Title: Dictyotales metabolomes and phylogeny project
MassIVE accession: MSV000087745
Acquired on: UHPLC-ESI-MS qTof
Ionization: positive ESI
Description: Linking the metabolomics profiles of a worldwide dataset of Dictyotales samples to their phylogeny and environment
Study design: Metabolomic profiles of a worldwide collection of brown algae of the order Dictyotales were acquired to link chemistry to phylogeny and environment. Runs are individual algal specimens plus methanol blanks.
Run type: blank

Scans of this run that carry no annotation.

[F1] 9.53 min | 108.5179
56.9645 / 11, 72.9377 / 10, 86.0033 / 14, 87.0046 / 100, 90.9479 / 29
93.9643 / 11, 96.0099 / 51, 97.0099 / 57, 97.9533 / 8, 99.9487 / 22
101.0192 / 12, 101.9468 / 8, 105.0144 / 16, 106.0146 / 32

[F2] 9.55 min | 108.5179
53.9393 / 13, 55.9346 / 15, 56.9641 / 14, 57.9356 / 19, 72.9368 / 34
81.9379 / 15, 87.0047 / 100, 90.9480 / 51, 92.9481 / 15, 96.0096 / 67
97.0096 / 66, 97.0277 / 12, 106.0155 / 25, 106.9633 / 13

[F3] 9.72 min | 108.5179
57.9345 / 34, 72.9363 / 25, 86.0059 / 17, 87.0044 / 100, 88.0069 / 20
88.0223 / 13, 90.9470 / 59, 96.0091 / 76, 97.0099 / 84, 97.0275 / 22
99.9489 / 25, 101.9487 / 11, 106.0151 / 49, 106.9667 / 11

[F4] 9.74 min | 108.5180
57.9351 / 21, 72.9377 / 9, 73.0836 / 16, 81.9365 / 11, 84.9486 / 11
86.9942 / 15, 87.0038 / 100, 88.0066 / 9, 90.9468 / 28, 96.0099 / 49
97.0102 / 77, 99.9476 / 7, 106.0137 / 22, 106.9677 / 10

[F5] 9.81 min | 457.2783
137.0120 / 6, 152.9971 / 5, 169.0830 / 7, 181.0204 / 8, 212.9445 / 6
244.9168 / 5, 283.0255 / 8, 284.8242 / 10, 289.8434 / 9, 294.8564 / 11
309.2841 / 6, 316.9645 / 6, 455.0572 / 5, 457.2766 / 100

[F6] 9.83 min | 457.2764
111.0452 / 5, 132.0905 / 5, 140.0652 / 6, 149.1347 / 4, 156.0115 / 4
171.0152 / 6, 262.9269 / 5, 264.0952 / 4, 320.9593 / 7, 359.1374 / 4
360.8747 / 5, 375.8836 / 4, 386.7979 / 5, 457.2779 / 100

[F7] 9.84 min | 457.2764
125.0934 / 8, 171.1177 / 10, 173.0356 / 7, 274.1688 / 7, 279.0358 / 9
288.8207 / 9, 296.9090 / 6, 312.2232 / 6, 330.8538 / 7, 357.2266 / 8
400.7536 / 6, 415.2603 / 9, 433.9883 / 12, 457.2783 / 100

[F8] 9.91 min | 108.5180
55.9346 / 43, 60.0442 / 24, 72.9372 / 32, 74.9969 / 18, 87.0046 / 100
88.0260 / 21, 90.9481 / 49, 93.9549 / 27, 94.0102 / 31, 96.0097 / 83
97.0106 / 96, 99.9486 / 20, 106.0133 / 38, 106.9853 / 21

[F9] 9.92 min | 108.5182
55.9249 / 5, 55.9353 / 12, 72.9370 / 7, 77.9988 / 7, 86.0075 / 13
87.0049 / 100, 89.0617 / 14, 90.9467 / 19, 92.9472 / 7, 96.0091 / 16
97.0094 / 44, 97.0287 / 8, 99.9460 / 9, 106.0148 / 23

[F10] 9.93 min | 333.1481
95.0878 / 24, 98.9908 / 11, 109.1039 / 12, 197.1286 / 15, 203.0550 / 14
210.9372 / 21, 215.1758 / 15, 238.9126 / 16, 242.9399 / 11, 247.9557 / 16
250.1174 / 12, 267.8808 / 14, 308.1202 / 21, 333.1472 / 100

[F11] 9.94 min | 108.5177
53.0025 / 12, 53.0388 / 10, 55.9344 / 15, 57.9345 / 41, 72.9368 / 11
86.0055 / 9, 87.0046 / 100, 88.0071 / 24, 89.9365 / 11, 90.9472 / 25
96.0115 / 39, 97.0101 / 85, 98.0157 / 11, 106.0173 / 40

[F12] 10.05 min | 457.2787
121.0750 / 12, 133.0835 / 9, 156.0173 / 8, 173.1328 / 7, 176.9500 / 7
250.1770 / 11, 250.1969 / 8, 265.1490 / 9, 313.1726 / 12, 315.1777 / 10
366.2893 / 9, 400.9388 / 7, 441.3320 / 8, 457.2758 / 100

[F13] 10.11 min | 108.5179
56.9650 / 14, 57.9354 / 17, 72.9381 / 16, 74.9967 / 22, 87.0041 / 100
90.9468 / 31, 93.0537 / 12, 96.0095 / 50, 97.0098 / 91, 97.0300 / 10
97.9902 / 17, 98.0097 / 11, 99.9457 / 22, 106.0158 / 84

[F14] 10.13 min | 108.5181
55.9289 / 7, 55.9348 / 8, 56.9646 / 10, 87.0038 / 100, 88.0098 / 13
90.9513 / 25, 92.9466 / 14, 96.0094 / 35, 97.0099 / 54, 97.9514 / 7
98.9678 / 5, 99.9490 / 6, 101.9505 / 9, 106.0154 / 58

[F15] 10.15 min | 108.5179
55.9339 / 25, 57.9247 / 9, 57.9369 / 12, 72.9362 / 23, 86.0071 / 15
87.0056 / 100, 88.0050 / 29, 88.1151 / 11, 90.9475 / 19, 96.0100 / 38
97.0097 / 77, 99.9470 / 14, 102.9404 / 12, 106.0140 / 32

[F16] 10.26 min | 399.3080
95.0859 / 8, 114.0934 / 5, 127.1140 / 11, 132.9856 / 6, 133.9766 / 6
135.1139 / 6, 166.1483 / 5, 213.2112 / 5, 217.1061 / 6, 334.9750 / 8
336.3003 / 5, 360.9537 / 7, 381.2784 / 8, 399.3065 / 100

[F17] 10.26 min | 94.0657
52.0296 / 2, 53.0382 / 22, 59.9987 / 5, 62.0239 / 1, 67.0583 / 4
72.0289 / 1, 78.0360 / 3, 79.0404 / 2, 80.0539 / 7, 92.0466 / 2
94.0649 / 100

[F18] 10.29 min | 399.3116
79.0547 / 8, 109.1042 / 6, 123.1167 / 8, 135.9741 / 9, 149.0150 / 7
149.1332 / 6, 248.9025 / 8, 258.9644 / 8, 259.2288 / 12, 289.2308 / 6
335.3026 / 11, 352.8288 / 6, 369.8572 / 6, 399.3067 / 100

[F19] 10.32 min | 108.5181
56.9644 / 11, 60.0401 / 11, 72.9366 / 18, 86.0071 / 21, 87.0041 / 65
88.0019 / 19, 90.9466 / 29, 95.0128 / 11, 96.0099 / 32, 96.9983 / 15
97.0101 / 100, 99.8582 / 11, 99.9482 / 15, 106.0155 / 54

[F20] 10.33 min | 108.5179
55.9358 / 19, 68.9927 / 17, 74.9970 / 14, 87.0035 / 100, 88.0036 / 16
88.0248 / 19, 90.9475 / 46, 96.0102 / 30, 96.0175 / 25, 97.0099 / 76
97.0191 / 12, 99.9487 / 12, 104.0214 / 19, 106.0158 / 48

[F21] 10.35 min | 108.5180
55.9351 / 20, 57.9357 / 10, 60.0430 / 17, 74.9377 / 10, 86.0079 / 13
87.0036 / 78, 87.9440 / 10, 88.0051 / 12, 90.9467 / 21, 96.0094 / 55
97.0091 / 100, 101.8839 / 15, 105.0170 / 24, 106.0148 / 51

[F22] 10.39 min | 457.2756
82.0239 / 11, 89.0614 / 7, 91.0550 / 12, 160.1252 / 6, 171.0113 / 9
180.9015 / 10, 204.9978 / 6, 289.2633 / 14, 290.9957 / 9, 315.0756 / 10
423.3386 / 8, 436.2543 / 11, 455.3222 / 14, 457.2802 / 100

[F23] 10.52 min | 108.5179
71.9506 / 9, 72.9373 / 20, 74.9370 / 9, 75.9454 / 8, 84.9445 / 8
87.0045 / 100, 90.9480 / 11, 92.9435 / 10, 93.9542 / 10, 94.9055 / 24
96.0088 / 18, 97.0091 / 85, 102.9567 / 22, 106.0184 / 23

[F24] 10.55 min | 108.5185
56.9643 / 13, 57.9355 / 19, 65.0389 / 14, 87.0035 / 100, 88.0028 / 14
88.9516 / 13, 89.9498 / 15, 90.9475 / 40, 96.0096 / 34, 97.0098 / 59
98.9632 / 14, 102.9569 / 14, 104.0198 / 15, 106.0167 / 47

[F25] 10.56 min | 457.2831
80.9527 / 13, 107.0899 / 11, 135.0014 / 8, 156.0977 / 9, 171.0079 / 7
173.0294 / 9, 243.1881 / 8, 250.1822 / 10, 262.1256 / 9, 266.9719 / 7
358.2302 / 7, 409.7811 / 7, 412.8763 / 13, 457.2777 / 100

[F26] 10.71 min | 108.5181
56.9639 / 20, 87.0034 / 100, 88.0043 / 17, 88.9553 / 14, 89.9522 / 18
90.9053 / 22, 90.9468 / 41, 91.0518 / 26, 95.0122 / 15, 96.0101 / 37
97.0119 / 49, 97.9610 / 21, 99.9481 / 32, 106.0145 / 55

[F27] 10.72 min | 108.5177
55.9341 / 13, 57.9346 / 19, 81.9369 / 7, 83.0437 / 12, 86.0059 / 9
87.0047 / 28, 89.9547 / 8, 96.0111 / 33, 97.0088 / 48, 97.9753 / 8
99.0173 / 13, 99.9479 / 25, 100.0479 / 9, 106.0151 / 100

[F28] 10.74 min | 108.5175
53.9403 / 12, 72.9365 / 21, 74.9986 / 20, 76.9941 / 24, 87.0032 / 100
90.9487 / 30, 91.0581 / 20, 96.0092 / 59, 97.0099 / 71, 98.0934 / 16
99.9533 / 13, 105.0150 / 15, 106.0155 / 60, 107.0146 / 30

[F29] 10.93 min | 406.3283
120.9098 / 6, 125.9603 / 12, 133.0923 / 6, 239.0627 / 7, 291.0594 / 5
340.3669 / 6, 360.2652 / 11, 360.3202 / 55, 361.3199 / 13, 368.7987 / 5
388.1731 / 5, 404.3175 / 6, 404.3322 / 13, 406.3279 / 100

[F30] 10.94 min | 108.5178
57.9361 / 22, 65.0375 / 22, 72.9376 / 19, 73.9297 / 32, 84.0026 / 19
87.0044 / 88, 88.0029 / 29, 89.9522 / 16, 90.9477 / 32, 93.9545 / 22
97.0090 / 100, 99.8740 / 34, 106.0111 / 50, 107.0162 / 19

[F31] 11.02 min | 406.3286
360.3233 / 51, 361.3269 / 12, 406.3283 / 100

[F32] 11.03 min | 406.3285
360.3228 / 54, 361.3254 / 11, 406.3286 / 100

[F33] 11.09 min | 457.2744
83.0483 / 4, 93.0722 / 10, 184.8935 / 17, 212.8451 / 4, 227.1182 / 9
249.0956 / 9, 249.2615 / 6, 306.0289 / 7, 315.2453 / 8, 388.2129 / 9
399.1981 / 4, 415.3109 / 7, 430.0151 / 5, 457.2793 / 100

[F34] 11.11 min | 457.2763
107.9665 / 23, 111.0508 / 38, 176.9935 / 35, 184.8845 / 20, 209.0460 / 35
261.0826 / 100, 267.0893 / 20, 299.0473 / 23, 349.8911 / 49, 384.8610 / 27
389.3552 / 28, 411.8538 / 30, 422.2930 / 21, 423.2199 / 21

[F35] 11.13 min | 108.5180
57.9345 / 11, 71.9403 / 10, 72.9381 / 11, 87.0033 / 49, 88.0055 / 12
91.0513 / 10, 93.0566 / 19, 96.0083 / 12, 97.0102 / 100, 97.0784 / 10
98.9600 / 14, 99.0144 / 19, 103.9469 / 22, 106.0132 / 27

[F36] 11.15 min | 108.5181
55.9333 / 17, 57.9354 / 64, 81.9385 / 16, 82.0614 / 10, 84.0045 / 10
84.9454 / 11, 87.0047 / 95, 90.9476 / 20, 92.9464 / 9, 93.0535 / 13
96.0084 / 54, 97.0091 / 77, 105.0161 / 9, 106.0155 / 100

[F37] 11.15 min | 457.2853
93.0687 / 6, 95.0846 / 5, 122.9102 / 6, 133.1004 / 4, 206.9708 / 4
231.1373 / 6, 270.9631 / 7, 313.1630 / 5, 397.2780 / 5, 406.7814 / 7
409.3462 / 6, 415.6912 / 4, 428.3102 / 4, 457.2876 / 100

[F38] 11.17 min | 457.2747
85.1052 / 8, 121.0169 / 9, 138.1314 / 5, 140.0774 / 8, 155.9572 / 18
155.9728 / 6, 178.0647 / 6, 184.8979 / 4, 195.1405 / 5, 313.1682 / 6
316.9613 / 7, 324.2784 / 7, 391.2350 / 16, 457.2798 / 100

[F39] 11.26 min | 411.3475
100.0730 / 4, 109.0679 / 5, 121.1082 / 7, 123.1190 / 7, 199.0083 / 3
208.0895 / 4, 228.9415 / 5, 241.0720 / 4, 251.1909 / 4, 349.3604 / 7
355.0676 / 4, 366.3618 / 5, 366.3911 / 4, 411.3449 / 100

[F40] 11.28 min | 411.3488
90.9745 / 6, 107.0326 / 11, 109.1030 / 4, 121.1051 / 5, 163.9096 / 4
171.0411 / 3, 222.8867 / 4, 300.1972 / 4, 321.3177 / 4, 322.8025 / 3
359.2180 / 3, 366.3684 / 4, 408.9522 / 5, 411.3488 / 100

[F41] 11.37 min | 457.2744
80.9485 / 64, 107.9713 / 55, 114.0936 / 55, 161.1359 / 40, 161.1455 / 100
189.0487 / 51, 202.9052 / 49, 237.1109 / 49, 241.1605 / 81, 264.9569 / 83
285.2874 / 38, 409.8448 / 38, 410.2549 / 53, 424.2457 / 64

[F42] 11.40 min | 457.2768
90.9755 / 6, 107.9652 / 3, 133.0232 / 4, 152.1151 / 4, 178.0876 / 5
204.0715 / 4, 240.1664 / 5, 294.8515 / 9, 309.2007 / 12, 313.1627 / 10
341.0479 / 4, 361.8050 / 3, 402.2917 / 7, 457.2810 / 100

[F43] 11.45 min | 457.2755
80.9485 / 3, 135.0044 / 5, 139.0866 / 3, 164.9244 / 3, 187.9125 / 4
188.1150 / 4, 200.0944 / 4, 235.1834 / 5, 246.9668 / 4, 319.2015 / 5
338.3629 / 3, 408.8413 / 4, 455.4298 / 4, 457.2741 / 100

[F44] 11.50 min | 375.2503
135.1119 / 10, 138.9790 / 5, 149.1328 / 5, 195.1199 / 5, 196.9123 / 5
209.1380 / 9, 216.9045 / 5, 246.8880 / 5, 255.8786 / 10, 275.1812 / 5
332.3045 / 9, 347.2653 / 5, 373.2321 / 10, 375.2507 / 100

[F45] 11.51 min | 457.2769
122.9274 / 4, 133.0991 / 3, 156.9528 / 5, 189.1247 / 4, 271.1157 / 3
279.2407 / 7, 284.8892 / 3, 314.0056 / 7, 314.1924 / 4, 341.8130 / 7
369.2194 / 3, 411.8478 / 3, 448.8394 / 5, 457.2729 / 100

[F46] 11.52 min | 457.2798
107.0879 / 3, 109.0994 / 3, 124.1207 / 4, 163.0023 / 4, 167.9962 / 5
201.1174 / 4, 247.9529 / 4, 319.1282 / 3, 356.4106 / 4, 363.3317 / 4
364.3652 / 3, 399.1762 / 3, 455.3494 / 2, 457.2756 / 100

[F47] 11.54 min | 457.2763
82.9434 / 5, 97.0992 / 4, 102.8697 / 3, 119.0885 / 6, 135.0023 / 3
159.0266 / 4, 184.8854 / 7, 198.1100 / 6, 198.9045 / 7, 314.1752 / 5
390.9982 / 5, 411.1115 / 3, 425.3327 / 5, 457.2746 / 100

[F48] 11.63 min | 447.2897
187.0374 / 100, 188.0403 / 9, 188.0517 / 7, 205.0505 / 9, 206.0587 / 6
221.1974 / 4, 228.0708 / 9, 445.3040 / 5, 447.2905 / 32

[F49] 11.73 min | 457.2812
96.9216 / 4, 101.0720 / 2, 185.0746 / 5, 185.8871 / 4, 200.8688 / 3
200.8942 / 2, 235.0616 / 2, 339.2345 / 3, 344.0866 / 3, 348.7965 / 3
375.0717 / 2, 439.8665 / 3, 447.8630 / 3, 457.2746 / 100

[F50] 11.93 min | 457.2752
100.9229 / 2, 175.0250 / 4, 184.8867 / 2, 226.9507 / 2, 234.8893 / 3
313.1476 / 2, 313.1744 / 5, 363.8076 / 2, 370.9491 / 2, 388.9806 / 2
389.2428 / 3, 395.9689 / 3, 398.8690 / 4, 457.2729 / 100

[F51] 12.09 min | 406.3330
89.0598 / 9, 195.1261 / 12, 202.1737 / 12, 246.8572 / 8, 262.2655 / 19
295.2040 / 17, 296.1872 / 8, 360.3207 / 85, 361.3374 / 47, 362.3344 / 15
362.3458 / 11, 362.9195 / 11, 404.3652 / 10, 406.3354 / 100

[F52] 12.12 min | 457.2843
107.9675 / 26, 111.0445 / 36, 176.0665 / 31, 207.1799 / 50, 273.0914 / 33
281.9223 / 29, 285.8357 / 29, 313.1609 / 100, 318.1942 / 36, 356.0090 / 38
359.9051 / 62, 401.2823 / 33, 454.9835 / 45, 455.3594 / 59

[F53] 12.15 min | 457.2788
80.9489 / 3, 82.9461 / 1, 119.0848 / 2, 128.9525 / 1, 149.1342 / 1
213.0455 / 2, 251.1266 / 2, 252.8782 / 2, 313.1597 / 2, 331.7741 / 3
350.2965 / 4, 399.2274 / 2, 442.2587 / 2, 457.2776 / 100

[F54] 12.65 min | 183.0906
55.0530 / 9, 90.9495 / 22, 96.9715 / 8, 98.9840 / 9, 108.9589 / 8
111.0572 / 14, 114.9455 / 10, 115.0535 / 100, 116.9869 / 21, 117.9587 / 8
127.0482 / 12, 142.0662 / 9, 148.9612 / 19, 157.0800 / 8

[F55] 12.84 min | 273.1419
109.1022 / 6, 166.0664 / 14, 167.0717 / 53, 168.0817 / 11, 177.0087 / 9
179.0735 / 7, 180.0811 / 100, 181.0884 / 39, 181.1018 / 14, 182.0934 / 7
195.0914 / 7, 256.1113 / 7, 271.1935 / 16, 273.1379 / 28

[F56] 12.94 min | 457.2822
90.9757 / 22, 101.0610 / 22, 110.0667 / 76, 145.1225 / 41, 162.9961 / 43
163.1165 / 33, 219.0648 / 100, 252.8848 / 26, 313.1514 / 24, 313.1638 / 46
314.1634 / 33, 314.1771 / 24, 334.3531 / 24, 369.2299 / 28

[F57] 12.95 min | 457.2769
89.0572 / 3, 158.9442 / 1, 158.9652 / 1, 171.7963 / 1, 226.9531 / 2
226.9927 / 2, 236.0626 / 2, 258.1739 / 2, 313.1638 / 2, 313.1801 / 2
314.0854 / 1, 314.1634 / 1, 432.7561 / 4, 457.2773 / 100

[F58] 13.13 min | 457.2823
62.0882 / 34, 145.0868 / 51, 162.9993 / 40, 187.8999 / 26, 207.0336 / 26
216.9229 / 26, 217.0639 / 26, 263.8777 / 29, 270.9550 / 51, 313.1601 / 94
356.0408 / 26, 383.6699 / 26, 420.9732 / 100, 454.2845 / 34

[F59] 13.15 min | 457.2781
51.0481 / 1, 163.0003 / 3, 184.9794 / 1, 218.9182 / 1, 313.1580 / 5
313.1709 / 8, 314.1454 / 3, 327.1500 / 1, 348.8938 / 1, 354.9057 / 2
366.4117 / 2, 457.2828 / 100

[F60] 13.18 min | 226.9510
80.0526 / 15, 90.9761 / 100, 93.0704 / 4, 94.0725 / 6, 95.0874 / 8
97.0654 / 6, 98.9863 / 9, 105.0728 / 6, 109.0990 / 11, 116.9699 / 8
132.9653 / 9, 158.9592 / 8, 181.0950 / 7, 182.0079 / 4

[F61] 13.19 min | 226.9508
55.0546 / 15, 59.0517 / 16, 81.0688 / 9, 87.0351 / 6, 90.9759 / 100
92.9855 / 16, 95.0202 / 9, 109.0995 / 14, 119.9789 / 8, 125.0697 / 8
179.9818 / 12, 181.1077 / 9, 182.0836 / 8, 188.9685 / 9

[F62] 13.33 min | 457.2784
161.0909 / 2, 209.8463 / 2, 243.1092 / 2, 299.9301 / 2, 313.1541 / 7
314.1662 / 2, 318.9397 / 2, 320.6731 / 2, 370.2176 / 4, 380.4349 / 5
448.1002 / 2, 457.2740 / 100

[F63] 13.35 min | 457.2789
133.0919 / 5, 162.9975 / 2, 227.7598 / 6, 266.2419 / 2, 268.9615 / 2
313.1674 / 3, 313.1846 / 2, 369.2361 / 2, 415.1749 / 2, 416.8443 / 8
455.2595 / 3, 457.2802 / 100

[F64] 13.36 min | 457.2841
163.0023 / 7, 218.1036 / 2, 279.9412 / 1, 313.1548 / 7, 314.1399 / 2
314.1622 / 2, 324.8983 / 2, 357.0368 / 1, 385.7359 / 1, 427.6578 / 4
457.2784 / 100

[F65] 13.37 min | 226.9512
70.8933 / 15, 83.0839 / 4, 90.9760 / 100, 95.0838 / 14, 110.9692 / 5
113.0943 / 4, 118.9682 / 4, 119.9723 / 4, 121.0687 / 13, 133.0992 / 6
162.0566 / 4, 177.9523 / 4, 179.9782 / 9, 186.1113 / 10

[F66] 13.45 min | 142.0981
59.0586 / 10, 62.9288 / 18, 91.9426 / 7, 98.9523 / 13, 100.0961 / 3
103.9545 / 7, 108.9577 / 15, 121.9663 / 100, 122.0657 / 7, 131.9630 / 11

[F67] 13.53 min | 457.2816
45.0357 / 8, 89.0572 / 4, 104.0138 / 2, 167.8897 / 2, 175.9768 / 2
197.1083 / 2, 259.1735 / 2, 276.2238 / 2, 292.0237 / 3, 293.2793 / 2
313.1583 / 2, 314.1842 / 2, 371.0649 / 2, 457.2808 / 100

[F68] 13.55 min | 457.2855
71.9097 / 35, 145.1277 / 96, 159.8053 / 35, 198.9308 / 35, 245.1168 / 38
290.9867 / 50, 314.1644 / 100, 388.4044 / 35, 398.1299 / 35, 446.8137 / 35
451.9738 / 42, 455.2570 / 73

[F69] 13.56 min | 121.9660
79.0526 / 43, 91.0540 / 41, 93.0585 / 30, 94.0639 / 57, 95.0833 / 50
98.9497 / 70, 100.9473 / 43, 105.0699 / 39, 107.0459 / 39, 107.0603 / 54
108.0581 / 50, 108.0748 / 54, 120.0564 / 37, 121.9643 / 100

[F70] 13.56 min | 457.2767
306.1693 / 11, 313.1551 / 2, 349.1841 / 2, 363.0420 / 2, 404.7953 / 7
457.2771 / 100

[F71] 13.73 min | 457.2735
89.0587 / 4, 180.9037 / 2, 185.1117 / 1, 205.1026 / 2, 232.7889 / 1
313.1587 / 5, 447.6538 / 4, 457.2740 / 100

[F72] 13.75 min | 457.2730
88.0240 / 38, 145.1206 / 52, 163.0346 / 34, 175.0304 / 34, 254.3099 / 45
277.1772 / 100, 313.1632 / 62, 343.2428 / 31, 369.2336 / 65, 444.0339 / 28
449.2128 / 28, 451.1714 / 28, 455.2151 / 28, 455.2501 / 48

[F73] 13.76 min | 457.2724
89.0577 / 9, 120.8940 / 2, 149.0202 / 3, 235.8167 / 4, 313.1540 / 2
313.1670 / 4, 314.1536 / 2, 345.1335 / 3, 379.8969 / 10, 413.2659 / 4
415.1892 / 2, 457.2765 / 100

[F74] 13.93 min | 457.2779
163.0023 / 2, 237.7395 / 2, 313.1541 / 2, 313.1681 / 2, 314.1675 / 2
341.0765 / 2, 361.1625 / 4, 420.4374 / 2, 457.2770 / 100

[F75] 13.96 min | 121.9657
53.0297 / 35, 62.9285 / 15, 67.0540 / 55, 72.9363 / 20, 80.0611 / 55
81.0356 / 22, 92.0598 / 22, 93.0701 / 38, 95.0490 / 33, 98.9502 / 32
104.0586 / 17, 105.0715 / 35, 120.0843 / 23, 121.9690 / 100

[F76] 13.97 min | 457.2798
111.9570 / 1, 132.9905 / 1, 231.8713 / 1, 314.1609 / 2, 314.1733 / 6
373.4287 / 1, 395.1754 / 2, 407.2061 / 6, 457.2759 / 100

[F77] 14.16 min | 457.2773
146.1254 / 3, 153.1136 / 2, 224.1144 / 2, 320.2022 / 4, 347.9385 / 2
450.4714 / 2, 457.2754 / 100

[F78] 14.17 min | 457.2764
55.0546 / 3, 101.0626 / 2, 235.0471 / 2, 240.0543 / 2, 313.1604 / 5
363.3531 / 2, 377.8466 / 2, 450.6996 / 5, 454.2510 / 2, 454.8836 / 2
457.2738 / 100

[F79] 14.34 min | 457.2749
128.0729 / 6, 163.1346 / 4, 259.9120 / 3, 313.1573 / 4, 314.1704 / 11
393.3081 / 3, 426.0293 / 3, 457.2766 / 100

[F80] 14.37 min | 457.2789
98.1058 / 24, 100.0167 / 27, 107.0707 / 24, 113.0076 / 24, 193.1174 / 24
289.2583 / 59, 313.1700 / 100, 314.1587 / 73, 314.1745 / 27, 410.9600 / 38

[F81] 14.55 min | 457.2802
185.1119 / 2, 215.2429 / 2, 291.6952 / 2, 300.1259 / 2, 313.1548 / 6
457.2844 / 100

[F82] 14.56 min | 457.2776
45.0339 / 2, 63.8992 / 2, 140.1763 / 2, 145.1242 / 2, 166.1350 / 3
279.2088 / 2, 313.1588 / 4, 313.1678 / 3, 358.1755 / 3, 402.0810 / 9
457.2756 / 100

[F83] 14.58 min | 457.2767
58.0487 / 2, 157.0841 / 4, 185.1181 / 2, 190.9203 / 2, 267.1115 / 5
313.1588 / 7, 313.1752 / 4, 314.1691 / 2, 438.3127 / 6, 457.2771 / 100

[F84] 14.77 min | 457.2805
155.9644 / 8, 215.0415 / 7, 226.2534 / 3, 291.8503 / 4, 313.1570 / 3
323.1616 / 3, 365.3488 / 3, 457.2744 / 100

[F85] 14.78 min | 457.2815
219.1378 / 3, 226.2062 / 2, 242.1506 / 2, 262.2482 / 2, 301.8363 / 2
303.7129 / 2, 313.1512 / 4, 314.1737 / 6, 315.1632 / 3, 322.6862 / 2
363.4010 / 2, 369.2241 / 5, 425.0539 / 4, 457.2758 / 100

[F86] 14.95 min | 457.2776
114.0496 / 4, 184.0327 / 4, 222.1817 / 6, 313.1578 / 6, 322.9783 / 4
391.1504 / 3, 391.1846 / 3, 399.0813 / 3, 457.2802 / 100

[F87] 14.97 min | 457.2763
47.0114 / 2, 199.1855 / 2, 296.2494 / 2, 313.1684 / 3, 387.6746 / 2
391.8400 / 2, 393.7878 / 2, 397.9482 / 2, 405.2753 / 2, 415.1732 / 2
426.2303 / 2, 430.1544 / 2, 437.6888 / 2, 457.2817 / 100

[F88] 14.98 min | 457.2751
75.9745 / 100, 99.0441 / 91, 172.9526 / 82, 342.2082 / 82, 430.1642 / 82

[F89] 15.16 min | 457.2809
89.0614 / 100, 101.9698 / 43, 139.1115 / 57, 144.9843 / 48, 171.1693 / 76
303.1605 / 43, 313.1645 / 81, 315.1505 / 48, 340.1826 / 48, 421.6708 / 48
424.2102 / 43, 428.2843 / 43

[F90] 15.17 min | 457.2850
90.9751 / 2, 107.0715 / 2, 198.9010 / 3, 257.0360 / 3, 285.8610 / 2
287.8178 / 2, 332.0941 / 8, 407.0628 / 2, 457.2790 / 100

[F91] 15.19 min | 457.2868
75.1088 / 56, 80.9847 / 62, 197.1920 / 56, 315.2774 / 81, 452.7364 / 100
